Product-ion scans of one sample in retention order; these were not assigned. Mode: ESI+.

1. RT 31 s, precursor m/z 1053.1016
peaks <- data.frame(peak_mz = c(112.891, 132.096, 190.996, 204.086, 220.031, 242.042, 744.989, 922.008, 923.009, 927.155),
  y = c(80, 132, 62, 51, 57, 48, 71, 1000, 219, 40))

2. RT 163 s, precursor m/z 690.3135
peaks <- data.frame(peak_mz = c(101.070, 126.047, 136.058, 187.104, 214.121, 242.114, 258.103, 286.090, 343.147, 448.714, 454.237, 512.217, 531.261, 569.248, 588.762, 624.299, 625.311, 626.288, 628.280, 637.929, 688.206, 690.321),
  y = c(219, 222, 226, 1000, 229, 236, 271, 229, 247, 226, 628, 250, 229, 236, 250, 476, 385, 410, 285, 219, 253, 573))

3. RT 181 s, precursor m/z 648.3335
peaks <- data.frame(peak_mz = c(101.066, 120.069, 185.160, 213.156, 221.072, 229.115, 299.205, 313.188, 327.202, 328.207, 329.143, 398.279, 399.273, 400.266, 409.144, 417.229, 426.270, 434.185, 445.209, 513.702, 542.294, 646.336),
  y = c(233, 245, 221, 319, 215, 265, 363, 271, 434, 239, 431, 493, 345, 289, 298, 230, 384, 260, 221, 268, 283, 1000))

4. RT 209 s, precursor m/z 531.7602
peaks <- data.frame(peak_mz = c(86.090, 101.064, 132.101, 133.083, 136.077, 146.092, 155.078, 189.125, 199.179, 202.113, 203.099, 229.155, 244.086, 244.124, 245.165, 291.136, 326.360, 412.186, 415.222, 461.222, 517.928, 519.214),
  y = c(275, 165, 163, 172, 151, 148, 148, 167, 172, 194, 1000, 165, 163, 160, 160, 148, 158, 167, 148, 163, 172, 263))

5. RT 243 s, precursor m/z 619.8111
peaks <- data.frame(peak_mz = c(84.077, 101.066, 120.079, 129.101, 197.141, 215.136, 229.117, 247.138, 270.164, 279.171, 287.179, 289.133, 320.170, 325.154, 330.163, 362.172, 387.215, 409.233, 414.279, 487.056, 522.285, 610.270),
  y = c(181, 143, 152, 236, 145, 1000, 152, 156, 152, 161, 145, 166, 152, 145, 172, 220, 143, 270, 143, 156, 154, 159))

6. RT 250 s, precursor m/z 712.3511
peaks <- data.frame(peak_mz = c(101.068, 111.077, 147.071, 174.128, 185.095, 186.116, 188.074, 200.142, 201.125, 203.100, 205.096, 215.142, 227.103, 241.135, 333.172, 361.201, 562.670, 563.217, 564.222, 644.024, 688.332, 697.006),
  y = c(125, 137, 132, 134, 110, 134, 116, 152, 110, 1000, 110, 231, 120, 101, 108, 103, 140, 110, 111, 122, 108, 103))

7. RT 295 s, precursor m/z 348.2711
peaks <- data.frame(peak_mz = c(84.077, 97.077, 97.099, 105.066, 107.085, 109.096, 118.060, 123.114, 125.026, 133.059, 147.078, 149.129, 155.108, 156.101, 176.067, 202.104, 216.122, 217.157, 233.188, 233.252, 259.208, 281.090),
  y = c(132, 130, 134, 218, 400, 203, 130, 178, 157, 197, 132, 262, 153, 132, 199, 164, 199, 293, 1000, 138, 147, 275))

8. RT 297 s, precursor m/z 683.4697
peaks <- data.frame(peak_mz = c(62.945, 86.099, 102.052, 120.077, 209.079, 216.926, 243.962, 254.084, 301.226, 345.715, 351.217, 352.214, 353.186, 353.230, 354.234, 355.231, 356.188, 356.239, 387.213, 409.179, 411.932, 487.008),
  y = c(37, 40, 36, 33, 34, 34, 33, 40, 35, 36, 71, 34, 35, 1000, 256, 120, 35, 36, 46, 34, 39, 37))

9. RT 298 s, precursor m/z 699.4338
peaks <- data.frame(peak_mz = c(140.066, 146.041, 226.160, 255.128, 298.139, 307.134, 345.175, 351.180, 357.290, 367.984, 369.197, 370.197, 371.194, 387.206, 411.117, 461.214, 462.222, 486.657, 551.097, 577.229, 652.643, 699.428),
  y = c(111, 118, 131, 97, 126, 97, 102, 109, 102, 90, 1000, 220, 147, 493, 90, 92, 97, 97, 101, 114, 99, 107))

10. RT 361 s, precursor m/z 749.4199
peaks <- data.frame(peak_mz = c(135.074, 162.047, 175.031, 182.806, 184.066, 201.116, 331.171, 334.151, 335.221, 335.248, 353.976, 376.027, 416.215, 437.193, 437.246, 438.196, 438.254, 439.198, 443.106, 555.206, 605.574, 697.062),
  y = c(68, 66, 59, 57, 67, 56, 82, 61, 102, 59, 65, 63, 55, 1000, 57, 274, 69, 58, 56, 57, 96, 65))

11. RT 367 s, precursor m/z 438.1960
peaks <- data.frame(peak_mz = c(107.068, 107.083, 108.085, 109.085, 110.975, 119.081, 120.086, 131.041, 135.078, 147.082, 216.121, 218.069, 251.108, 257.029, 277.074, 303.124, 304.124, 307.015, 360.008, 410.484, 420.940, 438.198),
  y = c(43, 100, 49, 50, 49, 80, 44, 45, 47, 43, 47, 46, 42, 49, 55, 222, 85, 42, 45, 46, 42, 1000))

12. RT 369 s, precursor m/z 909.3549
peaks <- data.frame(peak_mz = c(119.077, 143.120, 184.068, 295.871, 435.133, 437.191, 438.195, 490.167, 491.131, 491.316, 492.129, 492.414, 494.340, 495.155, 496.148, 497.153, 499.163, 500.302, 515.262, 587.345, 665.175, 907.167),
  y = c(75, 64, 125, 61, 55, 1000, 172, 68, 120, 60, 76, 57, 58, 102, 76, 118, 174, 57, 52, 56, 54, 55))

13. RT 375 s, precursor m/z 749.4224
peaks <- data.frame(peak_mz = c(102.050, 119.082, 178.024, 184.072, 186.078, 297.261, 318.294, 335.217, 357.190, 361.122, 371.228, 413.276, 437.193, 438.201, 439.202, 469.274, 557.035, 578.911, 606.666, 623.819, 640.608, 679.903),
  y = c(79, 72, 76, 205, 83, 82, 75, 100, 72, 88, 71, 71, 1000, 262, 114, 82, 75, 72, 82, 80, 82, 74))

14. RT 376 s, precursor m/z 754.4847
peaks <- data.frame(peak_mz = c(117.068, 215.791, 231.104, 234.194, 240.231, 243.112, 282.289, 324.201, 335.218, 336.219, 347.047, 437.196, 437.280, 438.196, 454.167, 466.883, 468.964, 553.091, 558.058, 568.996, 601.984, 617.456),
  y = c(181, 107, 109, 228, 125, 145, 141, 133, 125, 196, 121, 1000, 135, 357, 129, 107, 109, 117, 109, 109, 129, 109))

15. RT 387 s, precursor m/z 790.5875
peaks <- data.frame(peak_mz = c(117.087, 149.137, 151.981, 175.135, 176.112, 181.154, 184.070, 191.129, 233.181, 247.233, 280.192, 337.270, 400.239, 425.858, 431.269, 438.195, 529.204, 573.877, 577.540, 606.555, 787.624, 788.632),
  y = c(352, 120, 167, 261, 155, 116, 1000, 151, 120, 123, 148, 123, 120, 120, 127, 194, 137, 139, 118, 306, 134, 118))

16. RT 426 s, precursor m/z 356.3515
peaks <- data.frame(peak_mz = c(94.067, 95.063, 102.083, 105.030, 106.086, 119.077, 125.004, 137.129, 140.144, 143.082, 154.157, 180.101, 184.071, 232.197, 252.117, 280.255, 284.977, 311.111, 311.237, 312.325, 338.341, 356.350),
  y = c(64, 92, 85, 68, 150, 74, 65, 88, 76, 71, 73, 86, 74, 89, 98, 65, 95, 110, 67, 101, 169, 1000))

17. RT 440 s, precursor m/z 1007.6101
peaks <- data.frame(peak_mz = c(184.072, 198.055, 246.053, 309.203, 337.270, 341.307, 388.158, 392.833, 448.259, 459.895, 461.264, 482.324, 483.320, 504.305, 524.370, 524.438, 525.372, 526.287, 527.295, 864.606, 962.691, 1003.589),
  y = c(282, 72, 77, 59, 65, 106, 68, 60, 57, 64, 70, 199, 107, 203, 641, 68, 217, 1000, 125, 64, 58, 89))

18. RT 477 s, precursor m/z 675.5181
peaks <- data.frame(peak_mz = c(112.106, 138.052, 153.199, 161.130, 184.071, 199.086, 206.943, 239.148, 249.228, 295.243, 296.104, 312.115, 321.238, 322.235, 323.250, 355.062, 376.247, 377.263, 378.305, 379.276, 502.305, 599.451),
  y = c(117, 132, 115, 134, 749, 126, 109, 103, 103, 130, 128, 138, 1000, 176, 113, 107, 168, 399, 103, 176, 128, 126))

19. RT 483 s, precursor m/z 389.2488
peaks <- data.frame(peak_mz = c(86.090, 94.057, 107.081, 116.060, 121.097, 126.057, 135.083, 139.119, 148.112, 149.094, 170.068, 176.104, 179.896, 194.115, 213.148, 217.103, 228.185, 276.118, 277.122, 335.181, 357.174, 389.250),
  y = c(247, 268, 226, 212, 354, 194, 306, 212, 215, 476, 247, 681, 208, 406, 201, 198, 194, 1000, 646, 254, 215, 240))

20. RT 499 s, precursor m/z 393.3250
peaks <- data.frame(peak_mz = c(107.091, 109.083, 116.073, 125.000, 133.081, 137.106, 149.020, 162.942, 165.086, 182.080, 185.081, 186.132, 195.131, 215.993, 253.122, 264.269, 264.299, 265.273, 295.195, 313.285, 376.320, 393.326),
  y = c(118, 153, 104, 153, 114, 102, 299, 93, 107, 107, 125, 128, 111, 95, 139, 176, 139, 132, 121, 130, 104, 1000))

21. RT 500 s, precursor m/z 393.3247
peaks <- data.frame(peak_mz = c(98.980, 123.113, 149.029, 149.052, 166.078, 182.083, 183.083, 184.069, 184.970, 189.157, 223.094, 250.252, 271.152, 271.198, 273.932, 311.191, 332.207, 340.354, 351.292, 357.068, 391.750, 393.323),
  y = c(151, 95, 105, 140, 115, 105, 192, 124, 95, 107, 107, 115, 138, 93, 93, 109, 124, 128, 105, 113, 111, 1000))

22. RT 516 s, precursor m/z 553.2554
peaks <- data.frame(peak_mz = c(83.081, 112.113, 117.086, 119.079, 120.082, 121.090, 132.035, 133.085, 134.089, 149.149, 198.119, 201.161, 241.086, 264.260, 277.183, 294.202, 326.191, 341.297, 361.904, 405.277, 550.634, 553.258),
  y = c(107, 126, 105, 124, 97, 111, 102, 97, 116, 107, 119, 126, 102, 128, 98, 104, 100, 98, 107, 104, 109, 1000))

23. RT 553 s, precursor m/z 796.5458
peaks <- data.frame(peak_mz = c(157.086, 184.071, 185.080, 274.142, 416.219, 470.084, 606.578, 614.599, 652.545, 654.483, 657.560, 737.466, 780.549, 782.568, 783.574, 792.518, 792.558, 793.541, 793.577, 794.549, 794.598, 796.554),
  y = c(142, 1000, 151, 151, 158, 153, 163, 158, 200, 153, 156, 207, 391, 198, 191, 256, 198, 170, 326, 188, 142, 535))

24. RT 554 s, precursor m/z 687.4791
peaks <- data.frame(peak_mz = c(85.060, 96.085, 124.998, 150.097, 164.137, 173.049, 183.105, 183.974, 184.072, 186.078, 231.159, 279.125, 283.138, 349.192, 350.200, 392.245, 419.344, 501.252, 683.443, 684.445, 685.438, 687.476),
  y = c(77, 73, 112, 78, 74, 72, 77, 72, 1000, 75, 81, 130, 83, 98, 78, 76, 73, 91, 92, 117, 294, 583))

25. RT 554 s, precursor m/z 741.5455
peaks <- data.frame(peak_mz = c(164.006, 184.071, 268.286, 381.294, 382.296, 385.233, 537.488, 556.505, 557.515, 558.490, 577.519, 599.500, 600.498, 601.519, 602.527, 603.534, 604.538, 605.552, 681.518, 682.482, 737.532, 741.551),
  y = c(255, 1000, 132, 310, 218, 254, 132, 332, 136, 254, 151, 136, 249, 527, 249, 641, 277, 144, 191, 182, 155, 138))

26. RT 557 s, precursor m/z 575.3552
peaks <- data.frame(peak_mz = c(111.113, 124.991, 148.051, 165.904, 205.084, 221.240, 233.085, 251.092, 253.106, 274.231, 288.174, 330.286, 333.092, 460.269, 462.280, 463.226, 513.419, 515.328, 517.348, 572.389, 573.425, 575.356),
  y = c(177, 177, 151, 149, 368, 183, 308, 426, 269, 162, 157, 157, 183, 240, 159, 381, 165, 347, 157, 191, 204, 1000))

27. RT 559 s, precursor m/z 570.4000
peaks <- data.frame(peak_mz = c(48.063, 95.084, 109.046, 121.059, 133.102, 178.095, 187.072, 192.105, 205.085, 207.096, 208.102, 215.065, 233.077, 234.143, 251.089, 252.096, 269.100, 270.100, 308.145, 381.210, 460.265, 461.286),
  y = c(117, 91, 101, 103, 90, 89, 191, 93, 344, 148, 96, 96, 204, 89, 1000, 231, 180, 114, 181, 132, 129, 91))

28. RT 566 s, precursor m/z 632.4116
peaks <- data.frame(peak_mz = c(117.091, 159.078, 208.028, 223.093, 233.084, 251.090, 269.098, 270.103, 271.127, 289.151, 293.178, 302.836, 325.164, 326.169, 463.235, 530.298, 572.397, 573.398, 575.357, 630.391, 630.471, 632.412),
  y = c(280, 371, 215, 241, 277, 1000, 736, 222, 254, 231, 319, 251, 244, 218, 215, 231, 248, 290, 257, 472, 225, 909))

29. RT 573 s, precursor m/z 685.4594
peaks <- data.frame(peak_mz = c(50.945, 117.086, 159.116, 179.068, 184.160, 227.124, 229.142, 277.215, 293.125, 319.230, 339.291, 340.292, 341.305, 369.260, 389.224, 493.384, 494.393, 517.419, 533.413, 615.488, 632.473, 685.458),
  y = c(152, 154, 140, 162, 166, 184, 212, 168, 146, 218, 681, 140, 156, 176, 224, 140, 228, 164, 302, 160, 188, 1000))

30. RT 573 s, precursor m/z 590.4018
peaks <- data.frame(peak_mz = c(89.055, 108.116, 177.081, 181.047, 181.920, 184.070, 249.105, 253.072, 287.270, 310.314, 327.334, 339.335, 437.367, 446.788, 478.278, 479.255, 480.271, 587.393, 587.550, 588.393, 588.539, 590.399),
  y = c(299, 137, 163, 155, 133, 131, 126, 179, 135, 152, 237, 131, 157, 142, 253, 139, 133, 187, 220, 270, 172, 1000))

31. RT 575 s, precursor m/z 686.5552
peaks <- data.frame(peak_mz = c(97.097, 143.091, 173.114, 184.071, 227.123, 229.141, 235.245, 265.251, 277.213, 278.221, 287.140, 339.285, 340.293, 351.245, 493.385, 494.396, 509.379, 533.419, 534.413, 615.496, 633.502, 683.442),
  y = c(153, 153, 167, 353, 260, 398, 167, 164, 413, 169, 184, 1000, 171, 153, 384, 213, 229, 298, 191, 169, 189, 191))

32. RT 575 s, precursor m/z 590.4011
peaks <- data.frame(peak_mz = c(62.963, 101.066, 181.084, 208.063, 221.106, 249.104, 254.064, 261.159, 277.146, 287.240, 287.317, 295.164, 305.131, 310.314, 478.275, 478.352, 479.263, 481.248, 555.417, 587.392, 588.396, 590.404),
  y = c(184, 162, 155, 148, 150, 177, 145, 145, 191, 155, 148, 182, 186, 182, 385, 148, 412, 191, 150, 465, 259, 1000))

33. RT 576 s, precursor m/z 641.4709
peaks <- data.frame(peak_mz = c(201.122, 228.138, 234.147, 234.176, 256.132, 262.141, 264.266, 274.141, 280.152, 281.153, 284.131, 292.155, 302.137, 320.149, 321.151, 322.159, 376.209, 450.287, 472.262, 477.315, 532.279, 584.397),
  y = c(111, 140, 620, 122, 229, 354, 124, 151, 1000, 312, 128, 131, 295, 791, 201, 181, 105, 163, 121, 124, 155, 431))

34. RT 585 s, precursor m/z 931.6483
peaks <- data.frame(peak_mz = c(184.074, 185.075, 239.164, 277.214, 283.993, 300.809, 323.186, 403.479, 405.198, 474.351, 477.318, 477.419, 478.321, 479.334, 490.282, 543.358, 636.530, 703.450, 841.610, 898.305, 929.574, 929.737),
  y = c(94, 81, 88, 82, 78, 104, 96, 94, 83, 203, 1000, 104, 450, 278, 79, 100, 96, 79, 83, 79, 101, 164))

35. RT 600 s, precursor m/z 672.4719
peaks <- data.frame(peak_mz = c(182.079, 207.101, 211.060, 217.085, 233.075, 237.072, 239.088, 258.099, 261.075, 279.083, 297.097, 307.152, 313.160, 317.138, 318.142, 335.217, 353.159, 409.224, 499.346, 610.467, 670.478, 670.607),
  y = c(225, 281, 350, 322, 414, 517, 444, 261, 353, 1000, 383, 228, 253, 261, 222, 486, 692, 336, 367, 375, 408, 397))

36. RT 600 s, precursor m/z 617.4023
peaks <- data.frame(peak_mz = c(113.094, 113.924, 121.096, 127.084, 161.095, 184.070, 249.118, 249.156, 276.045, 333.669, 335.219, 353.307, 363.233, 393.154, 473.344, 496.978, 505.276, 506.279, 614.846, 615.472, 615.578, 617.403),
  y = c(157, 191, 150, 159, 191, 162, 150, 147, 172, 203, 155, 162, 167, 167, 157, 150, 345, 150, 181, 176, 860, 1000))

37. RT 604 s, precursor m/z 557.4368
peaks <- data.frame(peak_mz = c(97.060, 120.075, 125.002, 148.073, 157.079, 167.092, 197.075, 237.108, 241.182, 257.135, 257.291, 272.985, 281.265, 362.195, 365.316, 383.348, 515.584, 554.569, 554.645, 555.421, 555.568, 557.438),
  y = c(55, 59, 68, 78, 65, 58, 69, 69, 61, 61, 64, 60, 68, 83, 64, 62, 62, 78, 60, 57, 137, 1000))

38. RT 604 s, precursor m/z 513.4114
peaks <- data.frame(peak_mz = c(110.979, 114.089, 121.055, 132.092, 133.083, 137.061, 137.128, 171.080, 181.133, 183.113, 195.140, 205.154, 246.302, 283.335, 317.309, 323.175, 341.299, 381.343, 402.326, 473.279, 475.336, 513.413),
  y = c(45, 56, 42, 66, 42, 47, 42, 57, 49, 43, 43, 46, 45, 45, 44, 54, 42, 54, 48, 45, 54, 1000))

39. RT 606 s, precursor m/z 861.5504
peaks <- data.frame(peak_mz = c(415.173, 416.178, 471.238, 472.239, 527.299, 528.302, 529.306, 563.227, 564.228, 581.241, 583.246, 583.369, 619.293, 620.293, 637.300, 675.348, 676.350, 693.368, 695.355, 731.413, 732.419, 861.550),
  y = c(1000, 238, 833, 307, 768, 209, 133, 214, 66, 282, 65, 112, 214, 79, 194, 255, 86, 92, 75, 219, 68, 95))

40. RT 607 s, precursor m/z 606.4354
peaks <- data.frame(peak_mz = c(134.887, 161.134, 206.077, 218.072, 235.131, 258.151, 262.140, 276.158, 277.163, 280.152, 304.151, 322.164, 323.166, 388.283, 416.283, 434.289, 435.286, 436.306, 491.881, 546.421, 547.411, 606.433),
  y = c(61, 56, 67, 55, 63, 62, 104, 320, 78, 80, 107, 1000, 189, 63, 59, 273, 134, 72, 58, 67, 54, 61))

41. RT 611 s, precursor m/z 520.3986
peaks <- data.frame(peak_mz = c(100.105, 181.117, 190.121, 191.104, 192.109, 210.115, 218.119, 232.135, 233.147, 237.107, 250.141, 250.195, 251.144, 252.262, 278.132, 279.145, 296.150, 297.153, 363.278, 408.270, 409.274, 520.397),
  y = c(101, 203, 101, 157, 183, 109, 113, 134, 104, 126, 1000, 104, 298, 102, 255, 154, 165, 102, 110, 230, 140, 616))

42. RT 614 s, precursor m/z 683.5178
peaks <- data.frame(peak_mz = c(187.073, 205.085, 206.084, 215.067, 223.094, 233.078, 244.131, 251.090, 252.091, 269.099, 270.102, 288.125, 290.137, 306.129, 307.150, 308.146, 309.152, 325.163, 326.161, 364.209, 437.282, 574.327),
  y = c(135, 107, 56, 50, 84, 186, 52, 746, 90, 1000, 55, 50, 113, 57, 74, 513, 92, 269, 47, 97, 56, 48))

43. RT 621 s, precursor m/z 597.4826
peaks <- data.frame(peak_mz = c(133.062, 151.072, 161.056, 179.068, 189.051, 190.118, 192.135, 197.080, 207.063, 218.116, 220.095, 225.075, 226.076, 262.108, 264.122, 265.125, 266.129, 281.136, 299.148, 338.195, 411.277, 488.293),
  y = c(82, 50, 104, 321, 57, 103, 133, 47, 425, 47, 104, 1000, 112, 103, 362, 84, 52, 150, 98, 65, 59, 58))

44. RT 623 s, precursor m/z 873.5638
peaks <- data.frame(peak_mz = c(124.090, 159.143, 163.140, 184.072, 206.020, 283.997, 322.010, 372.171, 390.189, 573.496, 575.497, 579.266, 725.545, 805.551, 806.561, 806.749, 808.576, 812.526, 813.552, 814.553, 871.735, 873.568),
  y = c(207, 207, 213, 453, 207, 193, 257, 210, 412, 340, 218, 210, 191, 196, 276, 218, 207, 351, 312, 213, 243, 1000))

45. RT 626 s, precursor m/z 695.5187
peaks <- data.frame(peak_mz = c(184.070, 201.122, 228.135, 246.147, 256.131, 274.141, 275.141, 284.128, 292.154, 302.136, 303.137, 320.149, 321.150, 322.154, 338.159, 376.210, 377.212, 394.221, 640.456, 692.435, 692.472, 693.447),
  y = c(41, 42, 53, 53, 153, 101, 55, 41, 102, 176, 41, 1000, 245, 46, 43, 148, 43, 93, 47, 49, 70, 55))

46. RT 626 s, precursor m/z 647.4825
peaks <- data.frame(peak_mz = c(109.098, 135.118, 166.084, 171.098, 184.073, 193.123, 224.111, 236.252, 264.263, 275.200, 282.280, 300.290, 333.197, 335.221, 371.922, 519.368, 557.376, 616.458, 644.464, 645.461, 645.605, 647.483),
  y = c(109, 84, 83, 91, 156, 79, 81, 84, 192, 83, 108, 108, 95, 138, 101, 108, 93, 80, 87, 220, 84, 1000))

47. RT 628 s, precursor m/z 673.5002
peaks <- data.frame(peak_mz = c(111.115, 129.050, 146.098, 160.828, 166.158, 177.113, 239.213, 253.138, 266.271, 333.203, 335.218, 337.233, 339.291, 391.247, 498.343, 561.424, 610.468, 669.474, 670.956, 671.481, 671.603, 673.501),
  y = c(43, 56, 54, 42, 43, 60, 45, 54, 46, 43, 174, 42, 44, 68, 43, 64, 54, 42, 44, 103, 49, 1000))

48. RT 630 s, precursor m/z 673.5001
peaks <- data.frame(peak_mz = c(149.124, 151.105, 239.247, 279.232, 317.206, 319.228, 335.216, 336.218, 340.290, 375.222, 391.240, 392.246, 412.291, 504.419, 520.379, 526.810, 545.387, 658.558, 670.425, 670.610, 671.484, 673.500),
  y = c(35, 35, 36, 32, 56, 34, 80, 38, 39, 32, 37, 53, 34, 33, 34, 36, 32, 33, 32, 33, 96, 1000))

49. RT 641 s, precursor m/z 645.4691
peaks <- data.frame(peak_mz = c(95.084, 97.094, 98.975, 99.080, 105.066, 125.098, 129.924, 177.084, 181.048, 182.124, 191.065, 253.069, 280.166, 333.203, 337.276, 391.255, 535.333, 536.317, 575.483, 643.442, 643.497, 645.469),
  y = c(118, 118, 116, 110, 108, 96, 102, 96, 185, 99, 173, 260, 129, 207, 160, 107, 132, 185, 104, 185, 97, 1000))

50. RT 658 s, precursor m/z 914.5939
peaks <- data.frame(peak_mz = c(195.101, 294.130, 309.280, 332.184, 351.103, 378.190, 436.188, 475.252, 575.531, 689.673, 713.099, 780.539, 780.574, 781.547, 781.614, 833.625, 854.592, 911.632, 911.721, 912.553, 912.643, 914.591),
  y = c(232, 216, 201, 205, 344, 328, 228, 224, 201, 205, 201, 286, 262, 452, 235, 235, 208, 266, 235, 297, 235, 1000))

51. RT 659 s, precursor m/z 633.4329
peaks <- data.frame(peak_mz = c(109.094, 131.077, 149.044, 164.145, 197.076, 241.067, 242.078, 250.250, 255.032, 262.264, 264.286, 352.333, 356.802, 379.199, 388.354, 409.182, 521.305, 523.315, 577.549, 630.532, 631.501, 633.435),
  y = c(157, 141, 134, 157, 211, 124, 213, 174, 122, 118, 114, 147, 116, 120, 116, 316, 190, 126, 149, 124, 244, 1000))

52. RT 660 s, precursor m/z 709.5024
peaks <- data.frame(peak_mz = c(101.068, 144.106, 148.070, 149.132, 161.093, 177.081, 184.070, 216.139, 260.124, 279.085, 290.135, 322.129, 323.290, 334.177, 394.316, 617.431, 626.524, 641.513, 642.507, 643.519, 645.498, 707.519),
  y = c(190, 182, 179, 182, 199, 196, 642, 182, 168, 583, 185, 182, 454, 171, 171, 171, 179, 1000, 555, 496, 171, 210))

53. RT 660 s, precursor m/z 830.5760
peaks <- data.frame(peak_mz = c(101.063, 124.079, 184.071, 196.016, 203.118, 254.088, 273.186, 281.045, 335.168, 341.197, 364.174, 374.159, 477.332, 523.668, 645.491, 646.490, 663.532, 760.590, 775.517, 827.660, 828.563, 830.576),
  y = c(117, 128, 125, 136, 219, 134, 132, 147, 128, 136, 123, 175, 143, 141, 126, 130, 117, 208, 183, 130, 1000, 874))

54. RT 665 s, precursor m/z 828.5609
peaks <- data.frame(peak_mz = c(166.130, 264.262, 277.102, 295.118, 306.167, 328.151, 334.163, 335.163, 352.172, 374.160, 375.155, 467.266, 477.317, 645.484, 658.413, 769.475, 770.469, 770.556, 771.546, 824.578, 825.601, 828.561),
  y = c(75, 103, 101, 281, 154, 79, 248, 74, 245, 129, 118, 81, 120, 93, 81, 110, 110, 121, 109, 80, 109, 1000))

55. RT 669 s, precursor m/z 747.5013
peaks <- data.frame(peak_mz = c(184.073, 205.085, 233.080, 251.089, 252.098, 253.093, 269.102, 270.102, 575.345, 604.537, 605.540, 619.532, 632.418, 635.378, 687.474, 688.487, 709.384, 737.727, 743.512, 744.534, 745.541, 747.500),
  y = c(58, 77, 75, 302, 88, 71, 144, 69, 53, 131, 132, 58, 65, 110, 78, 76, 120, 43, 47, 435, 117, 1000))

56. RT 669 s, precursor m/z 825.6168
peaks <- data.frame(peak_mz = c(101.066, 237.105, 286.143, 288.159, 295.115, 305.981, 306.174, 309.662, 313.194, 332.148, 334.166, 335.164, 352.175, 353.174, 355.139, 374.154, 448.237, 464.297, 645.480, 759.569, 760.565, 823.548),
  y = c(217, 117, 146, 140, 161, 117, 125, 112, 112, 204, 944, 316, 1000, 191, 120, 175, 164, 241, 117, 178, 120, 124))

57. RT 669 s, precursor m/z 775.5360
peaks <- data.frame(peak_mz = c(115.070, 123.080, 131.032, 146.983, 150.100, 152.076, 158.124, 170.112, 184.069, 184.115, 211.128, 261.212, 269.101, 287.200, 353.162, 575.507, 663.412, 772.605, 773.540, 773.597, 773.690, 775.537),
  y = c(171, 120, 111, 168, 104, 110, 129, 110, 829, 104, 101, 108, 115, 101, 131, 108, 147, 334, 193, 117, 113, 1000))

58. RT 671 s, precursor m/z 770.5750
peaks <- data.frame(peak_mz = c(93.036, 102.068, 117.066, 120.966, 184.071, 235.104, 251.087, 263.095, 279.086, 289.071, 307.077, 386.295, 494.381, 512.351, 627.530, 627.600, 628.531, 629.550, 643.526, 767.452, 768.550, 770.571),
  y = c(134, 141, 218, 234, 1000, 170, 328, 289, 178, 145, 438, 126, 168, 145, 505, 139, 266, 212, 143, 157, 172, 244))

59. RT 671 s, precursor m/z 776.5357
peaks <- data.frame(peak_mz = c(146.980, 184.070, 185.073, 247.123, 265.259, 313.271, 515.302, 597.482, 598.589, 641.514, 645.097, 645.501, 649.460, 650.455, 663.417, 719.444, 721.474, 756.535, 772.566, 773.592, 774.509, 776.534),
  y = c(333, 1000, 112, 123, 113, 112, 112, 277, 113, 171, 144, 119, 117, 113, 196, 248, 385, 117, 123, 138, 171, 541))

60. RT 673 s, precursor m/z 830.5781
peaks <- data.frame(peak_mz = c(86.094, 124.084, 149.067, 217.111, 243.137, 264.271, 277.109, 295.119, 299.057, 334.170, 335.170, 337.125, 353.179, 355.071, 374.173, 394.171, 648.503, 769.506, 770.549, 771.588, 828.560, 830.575),
  y = c(81, 64, 60, 74, 63, 64, 152, 179, 77, 76, 77, 126, 96, 100, 70, 65, 78, 64, 127, 118, 280, 1000))

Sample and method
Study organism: Homo sapiens
Mass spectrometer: maXis
Preparation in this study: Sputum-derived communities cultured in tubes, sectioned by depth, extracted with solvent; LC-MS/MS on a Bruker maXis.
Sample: material: sputum culture section; treatment: tobramycin
Dataset: 3D WinCF Tubes
Keywords: cystic fibrosis
